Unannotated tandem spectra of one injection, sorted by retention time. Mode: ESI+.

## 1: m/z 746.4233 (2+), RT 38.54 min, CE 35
1345.5690:15
1259.7141:26
1258.6919:47
1146.7489:13
1145.7493:36
1033.5925:31
1032.5908:64
1015.6578:37
1014.6074:73
887.6286:29
886.5210:56
774.4529:26
773.4483:100
737.6540:62
729.3140:28
728.4963:22
720.4395:26
719.5125:66
701.4745:25
664.9338:19
622.2999:13
621.5064:20
606.5178:12
592.9956:11
573.6312:13
478.2526:16
460.3743:50
450.2864:17

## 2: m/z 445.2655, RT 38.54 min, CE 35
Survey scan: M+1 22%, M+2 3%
435.9236:12
427.1828:50
426.1342:5
410.4372:6
408.3925:4
399.4502:15
388.3949:4
381.2349:4
355.3757:3
328.0529:17
314.2039:56
300.1925:4
298.1591:5
297.2306:11
279.1381:3
272.2274:4
269.1289:4
261.0135:4
260.2767:3
247.0732:100
243.0639:4
233.1819:4
229.0950:10
212.1436:4
210.8277:6
201.1263:9
199.1241:27
171.1591:4

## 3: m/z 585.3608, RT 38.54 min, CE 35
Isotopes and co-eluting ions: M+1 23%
568.3915:8
567.3954:25
550.4451:3
549.3723:7
539.4256:3
469.2868:24
468.2739:100
451.3177:9
450.3079:28
440.3792:7
424.2936:3
398.2257:17
397.2244:78
379.1825:8
371.2189:6
370.4105:5
369.2448:11
367.2842:2
353.2059:6
325.2232:2
299.2026:3
298.2087:27
296.1037:4
280.1807:3

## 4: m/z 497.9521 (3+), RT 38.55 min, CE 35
774.4933:2
773.5450:5
719.4584:4
670.2072:11
665.5662:7
664.9473:16
661.1331:3
656.6100:3
655.9927:9
621.6069:100
612.6882:38
592.9550:6
584.2885:3
564.6530:3
507.9818:3
487.2045:2
486.2789:33
480.3161:5
478.2638:2
387.3163:9
378.2832:2
251.0034:12
223.0520:5
178.1287:2

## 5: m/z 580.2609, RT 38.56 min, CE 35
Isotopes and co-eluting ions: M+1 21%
562.2626:23
544.2712:7
534.3463:9
517.2733:4
516.3176:5
499.2775:2
498.2405:2
467.2704:7
464.4025:6
449.1606:100
433.3187:9
431.2088:50
421.1685:15
415.3145:6
413.1866:5
404.2289:3
403.1664:22
397.3135:3
387.2775:2
386.2325:4
385.1580:8
320.1879:5
302.1039:17
284.1457:3
277.1348:5
261.1574:3
259.0155:4
243.1397:6

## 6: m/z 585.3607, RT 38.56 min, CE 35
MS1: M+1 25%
568.4568:13
567.3511:24
550.3755:3
549.4046:7
539.3852:4
486.2933:2
469.2703:25
468.2891:100
451.3301:11
450.3570:35
440.2952:7
424.3338:3
423.2295:3
398.3474:18
397.2516:85
379.2124:9
371.1732:7
370.3350:3
369.1409:13
367.3348:3
353.2988:7
325.3108:4
299.1513:3
298.1719:27
296.1932:5
288.1985:2
280.1447:3

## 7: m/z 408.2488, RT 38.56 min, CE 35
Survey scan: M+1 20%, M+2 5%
403.9320:3
398.8882:3
390.1819:19
349.7477:2
342.2598:4
275.2420:4
261.2304:4
233.2159:3
227.0380:100
199.0818:21
165.9663:2

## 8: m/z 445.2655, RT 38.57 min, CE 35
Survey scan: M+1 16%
436.0294:7
427.1914:29
426.4659:9
409.3151:6
399.1523:11
381.3351:3
328.1176:14
326.0565:5
314.2344:30
300.3699:3
298.1962:3
297.0787:11
296.0101:7
282.0170:3
279.8135:4
279.0537:4
277.7263:3
269.1767:3
261.2064:8
247.0503:100
242.9287:7
232.9422:3
228.9862:15
212.1169:4
210.7655:4
201.1507:5
199.0503:33
171.0543:5

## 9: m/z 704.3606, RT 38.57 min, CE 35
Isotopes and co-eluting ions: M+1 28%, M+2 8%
686.3492:4
685.3267:3
572.3586:2
506.2874:100

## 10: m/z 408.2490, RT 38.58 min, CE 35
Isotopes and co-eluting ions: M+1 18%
398.9182:4
390.3935:3
389.7878:3
251.2730:2
227.0496:100
199.1371:18
181.9918:6

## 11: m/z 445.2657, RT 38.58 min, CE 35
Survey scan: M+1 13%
435.9313:18
427.3372:49
426.5071:11
409.1935:7
400.6622:3
399.3093:10
385.7883:4
381.3254:3
358.2812:5
346.2835:6
328.2272:28
327.1766:3
314.0555:48
300.1329:6
298.1475:6
297.1880:29
296.2855:5
278.1005:6
269.1605:16
261.3079:8
247.1343:100
243.1756:9
229.0003:7
227.1294:4
201.1912:5
199.0271:18
183.0455:6
156.1994:6

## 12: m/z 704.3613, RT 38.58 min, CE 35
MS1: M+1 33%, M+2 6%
687.4426:2
686.3713:5
685.3137:3
506.2658:100

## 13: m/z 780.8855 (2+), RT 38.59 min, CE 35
1299.7361:9
1298.6901:10
1273.6179:9
1201.7092:10
1200.6361:33
1199.6746:34
1087.7021:23
1086.6038:81
1085.6135:100
1068.5729:7
988.6495:11
874.5965:11
873.6525:20
772.2984:9
764.4500:8
763.5823:10
759.3411:11
758.4638:15
715.6159:31
706.8578:10
650.9702:6
650.1608:37
600.6646:39
543.6365:52
477.1751:6
476.2269:14
263.1324:8
235.2432:6

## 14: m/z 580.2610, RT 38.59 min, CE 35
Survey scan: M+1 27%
564.2411:7
563.2503:34
545.3233:8
535.3959:9
518.2516:6
517.0403:6
468.2602:8
451.2478:18
450.2021:100
449.1412:29
434.2045:9
433.2392:14
432.1461:37
431.1448:12
422.1880:12
421.1888:6
416.1940:4
414.0890:4
405.2335:5
404.3014:14
403.2836:7
386.2322:7
385.1477:4
321.2133:4
320.1463:3
303.1537:7
302.0987:8
243.1118:4

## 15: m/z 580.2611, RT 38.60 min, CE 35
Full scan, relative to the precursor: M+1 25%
563.3575:8
562.2643:26
544.2337:8
535.3311:2
534.2921:7
517.2243:4
516.2954:3
468.1323:2
467.1659:6
450.2397:21
449.1852:100
433.2209:10
432.2397:11
431.2133:45
422.2289:3
421.2148:13
415.0940:8
413.2269:4
404.2794:8
403.1701:16
397.0619:2
386.1669:3
385.1920:6
320.1439:4
302.0917:13
277.2025:4
261.1042:3
243.0074:6

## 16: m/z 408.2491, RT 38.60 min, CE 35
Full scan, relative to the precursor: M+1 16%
398.8949:3
390.2406:6
227.1070:100
199.1396:17

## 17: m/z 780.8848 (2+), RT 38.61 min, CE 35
1299.6952:9
1298.7284:9
1201.6642:8
1200.6416:27
1199.6462:30
1087.7030:16
1086.6757:75
1085.6125:100
989.6045:7
988.5963:8
874.5584:8
873.6013:10
772.3272:12
764.5462:11
763.7308:7
759.4720:8
758.5188:14
715.6880:26
707.4066:8
706.6514:6
688.3856:9
650.9517:6
650.1176:40
600.6649:36
543.6167:47
476.3903:11
459.3094:5
263.0890:9

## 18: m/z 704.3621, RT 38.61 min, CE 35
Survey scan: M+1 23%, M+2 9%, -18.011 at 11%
686.4200:4
685.4109:4
506.2329:100

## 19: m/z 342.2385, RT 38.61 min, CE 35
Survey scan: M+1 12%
333.8639:43
333.0573:63
332.1188:11
331.1061:14
325.3680:12
324.1915:63
310.2881:13
298.3691:7
296.2733:15
290.8755:5
286.3373:6
283.2778:20
274.3328:14
272.2150:6
255.2239:93
248.1740:8
245.0779:6
233.1331:11
229.1274:17
228.2419:7
227.1060:100
213.9664:7
211.0905:7
201.9642:4
156.1880:28
142.0211:4
116.0773:4

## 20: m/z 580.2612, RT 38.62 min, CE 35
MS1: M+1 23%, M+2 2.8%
563.3625:8
562.2366:24
545.2326:3
544.2421:6
535.4576:3
534.3475:7
517.2457:5
516.1879:4
467.2678:5
450.2220:20
449.2213:100
433.2974:9
432.2331:8
431.1743:42
422.3027:4
421.1893:12
415.2211:6
413.1055:4
404.2441:7
403.2148:19
386.2156:4
385.2933:5
320.1530:3
302.1292:11
284.1066:2
277.1953:3
261.0427:2
243.2233:5

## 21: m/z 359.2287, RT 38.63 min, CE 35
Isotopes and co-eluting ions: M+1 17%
342.1992:15
341.2908:10
228.0804:100
200.0721:14

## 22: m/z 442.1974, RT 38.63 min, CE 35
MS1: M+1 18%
424.3069:4
295.0187:100
267.0915:18

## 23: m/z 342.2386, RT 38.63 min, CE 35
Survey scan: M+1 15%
333.7090:9
332.9551:100
332.0669:4
324.0870:39
321.8953:5
319.3250:6
314.2878:5
313.3496:6
303.3166:3
297.3074:27
296.0967:6
286.3269:20
284.0454:4
282.1888:7
263.2302:4
255.2233:32
253.2460:10
232.8934:7
229.2619:9
227.0528:58
225.0895:3
217.0427:4
213.2443:6
193.1491:10
183.0380:6
157.0573:13
156.0723:30
115.8975:21

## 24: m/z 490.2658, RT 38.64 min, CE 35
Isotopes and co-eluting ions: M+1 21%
478.9235:4
473.3795:2
472.3961:11
444.2172:4
415.3595:6
391.3153:31
375.3406:2
325.2912:6
320.2451:100
294.1841:12
285.3111:2
280.2421:5
279.1688:8
277.2291:15
276.1327:23
245.0777:4

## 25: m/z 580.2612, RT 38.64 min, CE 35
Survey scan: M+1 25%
563.2979:7
562.2662:28
544.2516:8
534.2733:8
517.2274:4
516.2823:3
467.2584:5
450.1926:18
449.1990:100
433.2153:10
432.2111:9
431.1650:46
422.3033:4
421.1746:12
415.2844:5
414.4842:3
413.1522:5
404.2502:5
403.1497:18
387.2015:3
386.2094:5
385.1566:6
369.0856:3
320.0927:5
302.1292:16
277.2328:4
261.1536:3
243.1587:4

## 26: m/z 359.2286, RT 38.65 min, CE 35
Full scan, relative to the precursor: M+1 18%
349.6891:2
342.1567:9
341.1948:6
246.1321:2
227.9759:100
200.1286:11

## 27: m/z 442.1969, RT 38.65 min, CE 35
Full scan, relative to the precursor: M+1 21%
424.0272:4
295.0134:100
267.1696:18

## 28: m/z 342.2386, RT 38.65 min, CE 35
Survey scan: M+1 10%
332.7676:69
326.1692:30
325.3038:82
319.7546:47
309.3820:34
301.0753:20
300.2703:18
298.1497:7
296.3298:28
268.1211:35
255.0399:46
253.0855:14
247.1835:14
245.1776:10
233.2833:17
229.0594:22
227.0196:100
199.1172:13
195.9307:51
186.0452:10

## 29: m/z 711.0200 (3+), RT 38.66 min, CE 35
1993.0846:22
1989.1949:71
1987.9631:11
1987.2484:14
1982.4471:9
1979.5448:13
1966.2683:10
1965.1355:15
1963.4021:17
1953.7821:13
1950.0277:6
1931.0261:8
1908.6409:10
1889.4808:12
1832.0446:6
1829.5652:16
1828.6954:15
1805.8590:16
966.7121:12
965.8398:99
910.1674:7
909.2834:69
851.8214:12
801.2951:10
693.3282:11
644.3405:100
638.3193:6
546.2772:15

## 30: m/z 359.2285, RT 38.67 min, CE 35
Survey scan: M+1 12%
342.1357:8
228.0150:100
200.1264:14

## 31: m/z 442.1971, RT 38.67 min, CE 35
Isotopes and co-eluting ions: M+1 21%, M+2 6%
424.1370:3
295.0459:100
267.1929:20

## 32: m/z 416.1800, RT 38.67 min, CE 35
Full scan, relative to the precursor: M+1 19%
407.4975:3
406.7646:18
403.4453:3
399.2181:2
397.8786:8
357.2114:2
326.0212:4
299.3573:7
298.2369:7
280.9480:5
253.1941:4
251.0477:100
229.2102:3
228.1333:5
223.0833:26
217.2006:6
203.1761:3
199.0333:2

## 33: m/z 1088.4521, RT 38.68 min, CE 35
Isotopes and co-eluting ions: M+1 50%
1071.3943:43
1070.3971:74
1069.6525:11
1053.4711:16
1052.5663:10
971.3555:77
954.3553:54
953.4061:63
937.3083:17
936.3572:46
935.3351:25
918.2666:14
873.3885:100
855.3309:10
808.3165:53
791.4048:44
790.3566:42
786.3178:19
774.4025:16
773.3439:23
772.3694:9
756.4194:22
755.4490:22
738.2375:12
721.2860:9
679.2596:11
669.1740:12
644.3979:10

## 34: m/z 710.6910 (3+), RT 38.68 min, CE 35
1998.8558:8
1994.4281:16
1993.6979:9
1987.0009:20
1985.5300:7
1981.0641:11
1973.5409:4
1971.6119:41
1964.6688:13
1954.8326:12
1948.5878:8
1934.3372:23
1915.4957:7
1912.9591:22
1828.8630:16
966.2936:45
965.6070:50
956.7437:6
910.1318:7
909.3015:80
851.7370:13
801.2639:7
693.3592:15
675.4352:6
644.3550:100
638.3321:7
546.2615:16
528.3780:7

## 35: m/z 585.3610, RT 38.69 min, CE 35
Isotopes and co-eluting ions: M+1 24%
575.6022:4
568.2673:3
567.2742:31
549.3748:10
539.3118:5
523.5883:2
495.3049:2
470.2608:3
468.2532:100
454.1742:4
450.3883:37
440.3229:9
424.3740:3
397.2632:74
379.3001:12
371.2437:15
369.2529:17
367.2092:5
353.2634:12
343.2769:4
325.1962:5
298.2028:27
296.1882:4
280.1796:3
254.1837:2
215.1423:4
199.1742:3
197.0867:2

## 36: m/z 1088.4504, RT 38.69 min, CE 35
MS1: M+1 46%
1071.4780:44
1070.4630:100
1053.5227:16
1052.5485:18
971.3679:93
954.3198:78
953.3926:88
937.3507:17
936.3285:58
935.4098:20
919.3613:15
918.3296:16
873.4181:97
808.4332:55
791.3793:39
790.2758:68
786.0062:13
774.3445:18
773.3663:49
772.2859:11
756.3160:25
755.2288:12
738.2344:19
679.3682:17
669.2256:13
661.3129:14
575.2797:14
558.2906:11

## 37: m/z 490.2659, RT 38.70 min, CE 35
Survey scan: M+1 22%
480.9543:3
473.2912:3
472.3896:8
444.2144:2
415.2043:9
391.3002:23
325.1031:5
320.1510:100
307.1716:2
294.2748:7
279.1891:7
277.0728:12
276.1482:16
245.0789:6

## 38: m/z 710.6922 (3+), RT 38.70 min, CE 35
1985.1561:4
1982.9651:7
1981.0621:4
1969.4828:9
1961.1296:13
1959.5944:8
1957.9656:4
1944.6156:11
1942.5001:4
1909.0944:7
1905.8700:8
1903.4706:10
1894.6946:7
965.7360:98
956.8057:8
909.7288:18
909.0637:52
851.7200:10
800.8568:6
693.4510:10
692.4203:9
675.3959:5
646.1727:5
644.2151:100
638.2817:10
579.4713:6
546.2914:12
528.0247:6

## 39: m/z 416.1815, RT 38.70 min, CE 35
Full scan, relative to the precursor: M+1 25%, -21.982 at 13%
408.2767:4
407.4151:7
406.4682:39
392.2591:4
375.3166:4
370.0311:4
369.3542:6
326.0190:12
287.2797:3
282.1541:6
281.2614:17
273.2328:10
272.0299:6
269.1927:6
268.1401:5
267.0578:4
265.2956:5
257.1011:6
252.9700:8
251.1334:100
241.1852:4
227.0316:7
225.8581:5
223.1364:49
217.0830:10
183.1425:8
157.1886:7
129.0658:3

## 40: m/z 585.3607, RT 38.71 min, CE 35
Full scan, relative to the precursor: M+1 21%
576.8513:3
575.9883:5
575.2728:4
567.2214:34
549.3302:12
539.3854:3
523.3868:2
472.3330:8
470.1985:5
468.2808:100
456.3057:2
454.4869:3
450.2953:42
440.2212:7
397.2385:80
379.2964:9
371.0974:18
369.2557:17
353.1595:17
351.1914:2
343.1611:4
325.2814:5
298.1970:31
296.2600:5
280.1303:3
254.0902:3
215.1678:7
197.0100:3

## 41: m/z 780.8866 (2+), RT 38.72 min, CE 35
1299.7218:7
1298.7135:9
1256.3751:5
1200.7039:17
1199.6714:39
1087.6743:6
1086.6011:55
1085.6019:100
1068.6127:5
988.5059:7
873.5425:11
772.3465:7
764.4444:6
763.6899:14
759.4473:9
758.4855:12
715.6356:33
707.1781:10
688.3221:5
650.0244:33
644.5180:5
600.9803:17
600.3432:12
591.6002:4
543.5484:37
476.2123:14
362.1005:6
263.0296:9

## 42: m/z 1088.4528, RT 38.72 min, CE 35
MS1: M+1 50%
1071.5233:37
1070.5421:94
1069.9041:17
1053.3820:18
1052.6301:14
971.3955:81
954.3649:55
953.3695:76
937.3904:22
936.4194:50
935.6770:18
919.3834:13
918.4153:15
873.4185:100
855.3412:15
808.2750:56
791.3295:48
790.2512:36
774.2960:15
773.3237:42
772.3109:11
756.3521:19
755.3777:11
738.2281:18
662.2942:13
644.3077:12
593.3097:13
575.1944:14

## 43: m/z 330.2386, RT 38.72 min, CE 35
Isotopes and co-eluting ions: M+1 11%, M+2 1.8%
314.2072:24
296.0884:4
287.2977:3
286.1474:4
219.1747:10
205.1364:35
200.9668:100
188.0381:17
173.0747:9
155.0240:6

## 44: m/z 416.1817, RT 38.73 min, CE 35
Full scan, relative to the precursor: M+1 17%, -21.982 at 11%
406.7007:73
406.0668:9
403.2790:19
397.4852:23
392.4709:15
382.4366:12
381.1793:23
372.8958:15
364.1412:22
353.0463:11
350.6701:21
335.4132:9
326.0170:22
299.1182:13
298.3437:13
294.3193:11
287.2739:14
283.2416:17
260.1747:12
257.2780:20
251.0030:100
241.2891:18
228.2419:21
223.1083:19
198.9106:8
186.1020:14
169.1766:9
155.9962:51

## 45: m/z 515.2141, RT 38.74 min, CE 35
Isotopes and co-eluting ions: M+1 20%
498.1933:7
497.1318:57
479.1135:23
469.2358:7
451.1666:30
444.0610:5
426.1057:3
408.8698:3
408.2598:9
398.1989:3
384.2440:2
383.2436:2
358.7159:6
334.0891:100
329.1188:12
316.9845:8
316.0016:21
312.2040:3
306.2020:52
289.2085:4
288.1048:18
235.0899:3
217.0072:2
213.1353:3

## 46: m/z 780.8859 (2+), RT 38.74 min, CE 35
1299.7324:8
1298.7351:11
1273.5641:6
1257.6515:5
1200.6553:26
1199.6494:38
1086.5884:47
1085.5731:100
1068.5891:7
988.6761:7
874.6172:10
873.7200:11
772.4194:6
764.4239:6
763.6414:12
759.5919:9
758.6517:8
715.5408:21
706.7755:8
650.0706:28
644.4335:6
641.4669:6
600.5462:30
592.2368:5
543.5582:29
476.2266:14
459.1883:6
263.0746:7

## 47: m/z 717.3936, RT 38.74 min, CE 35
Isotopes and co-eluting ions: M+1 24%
700.4218:7
699.3682:6
698.4286:6
602.4504:11
601.3751:41
586.2888:3
585.3425:9
584.5974:3
570.4436:2
569.3541:5
568.2998:3
567.4748:2
563.1998:4
552.4473:2
505.3123:100
504.4586:19
488.2942:3
454.2037:2
440.3593:3
389.2142:2

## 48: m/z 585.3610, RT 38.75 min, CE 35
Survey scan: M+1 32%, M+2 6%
576.5789:4
575.6429:9
567.3754:29
566.5643:7
549.3439:13
539.4898:6
492.4357:6
485.3314:4
472.3372:7
470.3794:3
468.2894:100
454.2701:8
453.2211:3
450.3535:42
440.2916:8
423.4398:3
397.2376:81
379.2539:9
371.1065:15
369.2739:17
367.2514:4
353.3067:10
343.0981:5
298.2687:22
296.1341:11
280.1856:4
215.1049:5
197.0498:4

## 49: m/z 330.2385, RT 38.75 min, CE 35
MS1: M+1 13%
323.2319:10
314.2247:31
296.1033:11
287.2179:2
286.1328:5
268.2631:3
219.1897:12
205.0355:48
201.1326:100
188.0591:16
173.0659:10
154.9486:6

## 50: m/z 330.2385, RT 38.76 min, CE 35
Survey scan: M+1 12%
212.9923:4
198.9716:100
170.9970:12

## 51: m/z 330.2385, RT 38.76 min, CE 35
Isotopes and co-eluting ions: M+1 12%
314.1917:25
296.0609:4
286.1650:2
219.1589:9
204.9859:22
201.0510:100
198.9831:5
188.0460:10
173.0462:10
155.0628:5

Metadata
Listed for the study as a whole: food metagenome, blank sample
MS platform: LTQ-FT (Thermo Fisher Scientific)
Run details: food: Natto; organism: food metagenome
Study: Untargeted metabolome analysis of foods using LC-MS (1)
